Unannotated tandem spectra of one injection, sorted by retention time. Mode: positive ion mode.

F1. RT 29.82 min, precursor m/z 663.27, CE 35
345.08 5
346.02 5
425.36 5
540.63 11
541.41 21
631.10 7
632.25 100
645.69 6
646.36 22
647.20 21

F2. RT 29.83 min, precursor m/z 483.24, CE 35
231.06 15
248.97 20
318.94 36
336.91 100
375.05 18
390.89 17
392.94 19
409.15 24
427.05 28
464.95 34

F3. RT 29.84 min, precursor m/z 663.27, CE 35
345.12 13
476.22 19
477.18 49
540.33 27
598.32 27
599.26 13
630.23 51
631.25 100
645.42 27
646.15 41

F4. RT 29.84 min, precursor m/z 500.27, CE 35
230.92 5
248.77 8
315.09 7
402.89 5
419.01 6
437.19 10
455.16 5
456.33 8
464.05 11
482.74 100

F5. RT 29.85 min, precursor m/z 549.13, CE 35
283.18 7
301.18 82
343.15 35
367.23 10
409.17 21
495.16 6
513.19 100
531.14 29

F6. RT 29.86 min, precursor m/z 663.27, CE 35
478.26 8
511.44 8
541.24 31
600.40 6
613.93 6
620.02 6
632.10 100
646.02 29
646.66 18
647.27 20

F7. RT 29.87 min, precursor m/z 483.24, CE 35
216.96 25
234.99 29
248.96 26
319.00 46
337.09 100
390.83 27
392.94 26
408.82 43
426.95 41
464.80 59

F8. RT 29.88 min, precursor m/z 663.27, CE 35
476.21 18
477.19 35
478.26 21
540.24 41
598.35 22
599.28 18
630.08 30
631.27 100
645.28 27
646.00 38

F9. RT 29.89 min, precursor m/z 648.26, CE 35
208.22 10
409.14 27
441.04 27
525.17 78
527.22 13
572.29 16
598.15 32
616.10 100
629.81 8
630.42 15

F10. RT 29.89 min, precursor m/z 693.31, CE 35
648.10 100

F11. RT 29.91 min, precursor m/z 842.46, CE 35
455.43 36
501.14 22
743.01 24
760.93 30
778.95 33
789.19 32
806.26 17
807.17 100
824.47 22
825.15 75

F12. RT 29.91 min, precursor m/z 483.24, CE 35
217.16 66
235.18 90
318.94 26
337.08 88
409.01 60
427.15 28
437.30 34
447.05 31
464.24 33
465.29 100

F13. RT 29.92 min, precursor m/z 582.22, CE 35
181.23 8
317.20 15
341.06 41
359.17 24
383.24 38
425.24 12
511.07 17
529.12 42
564.14 18
564.94 100

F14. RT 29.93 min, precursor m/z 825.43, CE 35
420.30 16
531.45 20
598.06 25
650.39 16
739.57 26
749.34 39
775.00 21
781.34 85
793.54 45
807.16 100

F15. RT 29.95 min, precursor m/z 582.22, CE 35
181.14 10
317.16 13
341.09 47
359.06 30
383.25 44
425.27 12
511.06 20
529.16 47
564.27 43
565.02 100

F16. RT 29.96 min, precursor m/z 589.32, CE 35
341.16 12
375.22 5
503.35 14
526.11 5
529.30 10
543.46 13
545.30 100
546.21 6
553.25 7
571.24 29

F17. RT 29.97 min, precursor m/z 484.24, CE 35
145.02 93
213.05 16
228.67 15
231.05 51
361.34 20
374.57 46
375.19 84
377.02 74
392.24 42
392.93 100

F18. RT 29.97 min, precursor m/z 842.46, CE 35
478.37 46
575.25 82
576.24 85
663.30 71
671.53 40
723.25 42
781.89 59
799.20 46
806.73 45
824.33 100

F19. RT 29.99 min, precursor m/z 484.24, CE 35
145.02 75
231.04 39
237.29 42
336.93 31
374.96 100
377.08 41
392.74 93
408.96 20
426.89 19
465.17 22

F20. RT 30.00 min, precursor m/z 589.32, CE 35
341.39 7
421.08 7
485.26 7
491.39 7
503.27 13
529.45 10
543.57 29
545.30 100
570.82 12
571.49 21

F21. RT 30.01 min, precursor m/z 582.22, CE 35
181.21 10
317.17 12
341.17 56
359.20 23
383.25 50
511.01 18
529.08 54
546.98 13
564.17 71
565.03 100

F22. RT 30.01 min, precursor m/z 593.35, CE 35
315.35 5
345.41 4
547.19 8
549.40 22
557.35 20
564.16 5
574.78 41
575.41 100
577.49 6
584.30 4

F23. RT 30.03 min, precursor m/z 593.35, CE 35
327.03 4
521.33 5
539.12 9
557.10 19
574.46 18
575.11 100

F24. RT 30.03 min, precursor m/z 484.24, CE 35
145.03 62
213.08 15
228.95 14
231.11 23
361.27 19
375.06 87
377.13 46
392.77 100
439.44 15
466.14 28

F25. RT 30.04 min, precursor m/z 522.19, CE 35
399.21 37
401.10 54
477.36 7
490.20 100
504.27 5

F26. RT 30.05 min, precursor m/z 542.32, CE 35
173.18 8
249.19 100
496.74 9
498.43 5
510.28 6
524.26 13

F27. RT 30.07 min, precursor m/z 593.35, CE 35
309.36 4
521.29 5
539.11 8
557.05 18
574.33 20
575.05 100

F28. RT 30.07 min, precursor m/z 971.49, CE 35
486.91 37
548.15 36
627.23 71
645.27 31
702.20 40
886.81 32
899.95 30
927.63 39
938.98 100
953.17 81

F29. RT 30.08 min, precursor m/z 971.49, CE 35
772.27 51
796.19 38
810.25 18
841.66 36
849.48 18
902.18 39
925.94 20
947.99 20
953.24 25
954.18 100

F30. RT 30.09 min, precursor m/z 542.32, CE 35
173.18 12
249.07 100
478.99 5
496.37 5
497.17 11
498.41 11
510.27 8
519.24 6
524.33 15

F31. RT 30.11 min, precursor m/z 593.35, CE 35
309.14 5
327.06 4
521.24 6
539.25 7
556.52 4
557.14 15
574.48 21
575.08 100

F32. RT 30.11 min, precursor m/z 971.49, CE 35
470.11 29
491.63 25
645.13 64
719.29 40
756.45 58
824.92 28
854.81 33
927.50 100
939.43 32
953.42 42

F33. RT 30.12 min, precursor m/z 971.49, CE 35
597.22 50
628.06 90
679.61 51
765.31 64
792.39 100
899.45 55
928.57 94
940.55 59
953.54 57
954.64 58

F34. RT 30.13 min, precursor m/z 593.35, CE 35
509.29 20
530.92 70
531.57 15
548.38 14
549.25 26
550.35 37
558.07 23
562.29 23
575.94 100
576.60 33

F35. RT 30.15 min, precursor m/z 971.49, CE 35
451.38 23
469.32 40
609.40 6
627.24 36
633.22 9
644.52 7
645.16 34
662.91 7
809.05 7
825.06 100

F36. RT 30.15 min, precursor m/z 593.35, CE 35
271.11 14
289.25 8
309.43 7
547.03 9
549.28 38
557.12 28
561.21 17
570.13 7
574.65 26
575.38 100

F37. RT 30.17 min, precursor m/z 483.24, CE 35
235.21 26
321.35 12
342.34 16
343.44 42
379.05 14
409.15 21
439.30 25
446.91 23
447.77 12
465.11 100

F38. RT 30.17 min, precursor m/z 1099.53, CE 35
323.13 65
361.32 52
567.20 83
743.42 100
790.90 65
856.80 50
923.49 57
961.46 60
969.61 93
1067.23 66

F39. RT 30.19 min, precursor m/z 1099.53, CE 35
453.39 15
579.17 13
597.07 60
615.23 33
755.14 100
760.92 19
773.05 51
790.84 27
952.65 31
953.32 15

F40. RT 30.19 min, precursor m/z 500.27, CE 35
253.38 17
335.11 24
402.27 13
403.20 33
419.14 15
426.58 82
456.34 15
481.27 81
482.40 100
483.07 92

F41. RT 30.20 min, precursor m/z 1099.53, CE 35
512.38 74
598.64 67
688.62 61
916.92 61
922.22 100
938.31 64
954.79 77
1064.39 71
1070.22 73
1082.61 92

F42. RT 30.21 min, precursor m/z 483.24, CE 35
327.41 26
342.26 100
343.24 81
437.16 25
439.46 28
447.28 24
448.14 28
464.16 37
465.10 87
465.86 23

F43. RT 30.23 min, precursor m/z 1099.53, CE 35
435.45 13
453.33 18
579.31 15
597.19 54
615.10 37
755.19 100
761.03 19
772.95 45
791.09 18
953.15 73

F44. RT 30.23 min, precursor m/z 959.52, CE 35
498.33 14
499.43 11
599.55 12
724.25 18
767.40 10
797.74 16
812.86 14
900.84 15
915.71 100
927.08 15

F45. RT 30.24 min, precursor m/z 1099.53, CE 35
338.13 35
367.94 39
411.16 31
686.28 33
817.02 44
890.24 26
1038.90 30
1046.53 29
1070.41 49
1071.26 100

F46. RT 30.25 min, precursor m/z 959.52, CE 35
338.97 28
421.40 29
431.88 24
457.50 26
598.16 23
615.29 25
806.61 26
916.62 100
941.83 33
942.57 90

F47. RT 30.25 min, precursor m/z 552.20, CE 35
429.24 12
430.15 13
488.20 17
520.04 100

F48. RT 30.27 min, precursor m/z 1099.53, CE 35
597.26 41
712.97 22
935.73 25
937.72 23
955.51 32
967.21 25
968.50 31
1006.38 27
1012.12 39
1055.51 100

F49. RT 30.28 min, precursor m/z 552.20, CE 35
429.24 13
430.17 13
488.22 16
520.08 100

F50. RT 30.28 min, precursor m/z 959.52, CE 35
598.81 64
616.55 64
814.13 99
827.22 99
887.29 100
897.39 81
903.74 60
915.53 82
916.32 76
942.31 69

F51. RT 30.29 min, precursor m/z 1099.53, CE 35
596.93 43
598.26 28
615.22 42
684.95 49
754.95 67
761.77 34
863.58 37
953.42 100
968.58 40
1037.38 45

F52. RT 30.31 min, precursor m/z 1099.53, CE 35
596.89 70
790.34 41
835.47 68
913.01 43
934.51 53
936.69 73
967.14 87
1045.63 71
1069.40 100
1081.18 63

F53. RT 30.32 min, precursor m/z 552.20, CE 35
429.16 13
430.12 11
488.24 17
520.12 100

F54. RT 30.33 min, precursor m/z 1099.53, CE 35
566.04 100
597.26 56
689.31 42
755.24 58
791.50 37
852.60 67
938.44 35
990.54 54
1002.48 51
1026.03 52

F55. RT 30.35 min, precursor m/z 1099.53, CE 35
565.38 40
625.28 33
693.91 41
717.66 48
743.09 63
749.81 32
791.35 41
889.32 39
967.21 65
1062.81 100

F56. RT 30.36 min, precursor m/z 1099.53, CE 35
756.66 24
817.93 29
877.45 37
890.23 29
916.85 20
964.59 37
981.68 36
1053.88 18
1068.21 78
1082.10 100

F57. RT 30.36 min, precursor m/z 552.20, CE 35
429.24 15
430.20 12
488.22 16
519.50 12
520.12 100

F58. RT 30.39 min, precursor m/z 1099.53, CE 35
421.13 62
522.99 45
761.67 51
829.02 59
849.65 58
889.11 56
924.49 63
926.28 80
992.33 49
1055.44 100

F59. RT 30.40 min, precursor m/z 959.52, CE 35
655.47 100
755.16 26
815.37 34
817.72 33
857.92 12
859.61 22
899.51 56
900.49 19
917.52 29
943.53 17

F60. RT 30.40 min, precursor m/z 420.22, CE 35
126.99 9
137.07 88
153.98 8
230.93 33
248.42 22
249.03 42
284.17 100
339.29 7
357.17 36

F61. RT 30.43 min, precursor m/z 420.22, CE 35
127.01 9
137.07 86
154.13 6
230.99 33
248.36 12
249.08 44
266.01 6
284.13 100
339.11 7
357.21 25

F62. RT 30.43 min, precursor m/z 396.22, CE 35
127.06 15
231.05 68
249.06 20
342.96 75
360.24 13
361.04 100

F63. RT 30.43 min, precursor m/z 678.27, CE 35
555.21 100
646.16 18

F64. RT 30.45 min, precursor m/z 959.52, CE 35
421.46 9
439.44 18
457.30 38
597.28 10
615.31 50
621.28 12
633.04 34
650.99 9
797.17 8
813.11 100

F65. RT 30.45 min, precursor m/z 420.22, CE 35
127.00 10
137.05 88
154.12 6
230.42 6
231.08 28
248.17 11
248.98 48
284.13 100
339.43 8
357.28 36

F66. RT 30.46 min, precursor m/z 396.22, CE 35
127.00 14
230.99 67
248.98 24
343.03 74
360.22 16
360.96 100

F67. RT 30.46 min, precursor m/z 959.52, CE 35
421.89 21
616.19 15
655.54 28
783.47 24
814.27 36
899.59 100
915.61 23
927.81 18
940.83 16
942.60 18

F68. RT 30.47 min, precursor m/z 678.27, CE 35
317.26 6
555.27 100
646.21 16

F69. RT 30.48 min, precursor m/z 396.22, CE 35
127.13 13
231.05 61
247.10 12
249.14 21
343.07 65
344.11 7
359.91 6
360.97 100
362.10 8

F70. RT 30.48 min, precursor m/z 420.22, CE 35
137.03 76
230.37 7
231.11 22
248.22 13
249.12 40
266.15 8
284.15 100
339.36 10
356.52 12
357.19 42

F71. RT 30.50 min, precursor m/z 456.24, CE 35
231.10 33
249.03 33
289.27 19
290.00 27
295.14 4
312.99 15
330.99 17
348.84 100
365.06 4
438.56 4

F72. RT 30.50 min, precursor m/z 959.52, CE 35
634.27 27
652.20 18
655.52 100
897.40 16
899.58 98
901.59 26
903.51 27
928.22 28
929.26 19
942.04 21

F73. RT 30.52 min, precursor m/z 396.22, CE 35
126.98 16
230.97 73
249.02 21
343.00 75
360.30 16
360.97 100

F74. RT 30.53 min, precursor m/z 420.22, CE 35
137.05 63
151.20 12
230.88 23
249.04 36
284.06 73
338.34 12
339.21 24
356.42 29
357.31 100
375.28 12

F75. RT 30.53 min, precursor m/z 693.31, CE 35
648.16 100

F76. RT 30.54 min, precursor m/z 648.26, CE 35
365.26 7
409.32 5
493.22 5
509.20 4
525.24 25
527.15 4
572.15 18
598.33 10
616.19 100
630.24 15

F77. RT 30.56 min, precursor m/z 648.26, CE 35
365.22 6
409.24 5
493.26 5
525.19 27
527.23 4
572.21 17
598.23 10
616.13 100
630.16 20

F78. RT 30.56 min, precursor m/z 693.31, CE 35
648.17 100

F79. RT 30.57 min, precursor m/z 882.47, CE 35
279.16 11
455.37 10
487.19 35
501.21 100
515.12 100
571.15 82
589.13 18
796.40 12
837.69 19
838.44 20

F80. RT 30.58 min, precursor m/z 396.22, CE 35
127.16 17
231.07 81
248.95 35
343.02 78
351.31 6
359.76 6
360.44 19
361.12 100
377.41 13
378.62 16

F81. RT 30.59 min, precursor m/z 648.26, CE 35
365.16 6
525.24 22
526.24 7
572.20 14
598.16 10
616.11 100
617.19 29
629.38 6
630.18 16
631.21 7

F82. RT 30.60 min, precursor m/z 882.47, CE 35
275.33 18
439.30 18
487.11 31
501.16 100
515.19 93
571.23 98
589.29 73
796.45 18
837.62 32
838.53 25

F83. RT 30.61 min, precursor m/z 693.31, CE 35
648.12 100
649.37 5
675.18 6

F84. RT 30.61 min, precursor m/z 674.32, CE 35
405.15 8
419.21 10
445.27 14
463.11 100
480.57 11
481.25 72
630.13 5
639.12 27
642.08 11
656.41 17

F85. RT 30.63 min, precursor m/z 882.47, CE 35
275.34 24
487.17 15
501.22 55
502.27 17
515.23 38
571.18 62
589.24 100
590.21 24
837.52 26
838.43 34

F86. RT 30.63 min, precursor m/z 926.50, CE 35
323.05 9
513.17 11
531.10 26
545.29 76
559.20 100
615.12 84
633.13 12
840.51 15
881.63 26
882.59 22

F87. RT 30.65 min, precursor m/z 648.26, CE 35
365.30 8
409.24 6
493.28 5
525.23 31
572.31 16
598.29 15
615.75 14
616.37 100
629.60 8
630.24 28

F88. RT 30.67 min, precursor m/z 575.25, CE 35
313.24 6
436.25 100
452.28 65
454.25 15
557.26 76

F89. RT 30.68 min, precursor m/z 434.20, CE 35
151.13 7
169.12 8
230.97 9
248.99 7
277.16 10
353.41 9
371.20 11
381.14 26
399.08 100
416.62 8

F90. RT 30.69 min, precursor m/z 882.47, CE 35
275.32 21
289.31 10
319.14 12
439.25 19
501.30 19
571.37 23
589.31 100
796.37 11
837.49 12
838.53 30

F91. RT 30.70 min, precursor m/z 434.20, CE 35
151.03 6
169.04 8
231.18 9
248.94 10
277.22 9
353.23 5
371.20 7
381.07 28
399.11 100

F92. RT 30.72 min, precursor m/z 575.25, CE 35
313.21 7
436.25 100
452.25 62
454.30 14
557.22 73

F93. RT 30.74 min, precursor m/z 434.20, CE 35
151.10 6
169.11 8
231.08 11
249.01 8
277.19 9
353.26 5
371.28 7
381.10 26
399.06 100
416.76 6

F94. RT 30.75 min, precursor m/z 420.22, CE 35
127.02 8
137.09 92
153.98 12
230.92 32
248.87 97
284.09 100
339.29 8
356.60 8
357.34 31
367.17 5

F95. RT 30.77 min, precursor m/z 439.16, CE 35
191.12 8
227.11 32
271.12 96
289.29 13
353.19 9
395.25 100
421.12 8

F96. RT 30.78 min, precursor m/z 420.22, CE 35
127.00 5
137.14 76
154.01 12
230.92 28
248.95 78
284.07 100
355.35 5
356.68 12
357.29 22
385.19 5

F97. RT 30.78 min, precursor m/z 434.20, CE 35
151.15 7
169.18 6
231.07 10
249.10 6
277.20 11
353.21 18
371.21 15
381.20 24
399.10 100
417.06 7

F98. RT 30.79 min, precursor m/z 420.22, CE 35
137.11 100
138.18 74
230.90 38
232.08 25
248.97 90
250.06 72
284.12 93
285.12 80
368.31 16
403.40 28

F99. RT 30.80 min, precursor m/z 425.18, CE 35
245.05 14
287.08 8
289.12 30
339.29 5
381.24 100

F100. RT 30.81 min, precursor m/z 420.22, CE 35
126.93 9
137.10 87
153.95 16
231.03 28
248.89 97
284.05 100
349.30 6
356.24 6
357.19 31
367.21 6

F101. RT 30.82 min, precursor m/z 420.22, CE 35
137.06 85
138.17 83
230.98 26
232.07 30
249.02 100
250.14 64
284.13 93
285.17 86
317.28 12
403.27 23

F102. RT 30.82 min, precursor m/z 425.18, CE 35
243.16 4
245.20 16
287.20 7
289.17 31
339.28 6
381.25 100

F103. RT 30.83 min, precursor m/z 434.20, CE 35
249.05 12
277.06 16
352.59 17
353.36 69
370.42 14
371.27 76
381.22 22
389.19 33
399.21 100
416.12 19

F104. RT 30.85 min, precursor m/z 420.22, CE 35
127.09 6
137.08 87
154.05 13
230.94 31
248.93 87
284.10 100
349.24 6
355.23 5
356.35 5
357.27 25

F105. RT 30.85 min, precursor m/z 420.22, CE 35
137.10 87
138.15 89
231.05 46
232.13 27
249.00 85
250.10 76
284.10 100
285.19 88
358.33 17
403.32 29

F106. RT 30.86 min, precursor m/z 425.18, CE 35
243.09 5
245.20 14
287.20 8
289.19 30
339.35 4
381.23 100

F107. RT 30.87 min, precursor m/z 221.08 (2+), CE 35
80.99 49
95.13 11
137.09 24
175.05 13
200.49 7
203.12 28
245.01 31
286.94 12
305.07 100
322.88 8

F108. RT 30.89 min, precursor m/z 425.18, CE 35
245.16 18
287.12 7
289.21 29
339.34 4
381.27 100
407.35 5

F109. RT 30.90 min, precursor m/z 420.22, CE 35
137.13 86
138.13 96
230.94 32
248.88 98
250.07 84
284.10 99
285.22 77
357.35 49
358.24 100
403.16 75

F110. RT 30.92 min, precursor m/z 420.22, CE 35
137.09 48
230.89 21
248.94 52
284.18 56
337.17 11
339.33 16
355.21 21
356.27 24
357.25 100
375.05 14

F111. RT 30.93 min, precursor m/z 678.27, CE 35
555.22 100
614.02 6
645.49 17
646.13 66

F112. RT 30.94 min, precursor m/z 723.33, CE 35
555.30 93
646.10 93
677.39 31
678.01 100

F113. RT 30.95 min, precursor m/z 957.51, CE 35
567.41 31
613.20 32
639.33 38
709.49 43
730.01 38
811.35 46
835.02 31
913.48 50
939.24 100
939.94 32

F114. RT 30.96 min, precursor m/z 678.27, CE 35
554.50 23
555.29 100
645.54 27
646.16 69

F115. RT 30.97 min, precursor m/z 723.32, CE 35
555.21 88
645.56 8
646.17 75
676.92 6
677.87 100

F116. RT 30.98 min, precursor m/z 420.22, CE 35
137.07 34
231.08 18
248.98 42
284.20 25
338.12 6
339.38 21
356.42 23
357.25 100
375.19 5
402.14 7

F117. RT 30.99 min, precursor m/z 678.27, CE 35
379.34 4
555.32 23
556.22 84
615.30 6
635.36 7
647.07 100
661.25 7

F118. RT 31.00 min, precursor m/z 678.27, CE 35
554.55 26
555.29 100
645.46 20
646.13 79

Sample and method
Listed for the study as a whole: Medicago truncatula, blank sample
MS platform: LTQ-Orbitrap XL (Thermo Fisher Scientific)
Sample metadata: cultivar: Jemalong A17; organism: Medicago truncatula; treatment: Unlabeled; tissue: shoot
Dataset: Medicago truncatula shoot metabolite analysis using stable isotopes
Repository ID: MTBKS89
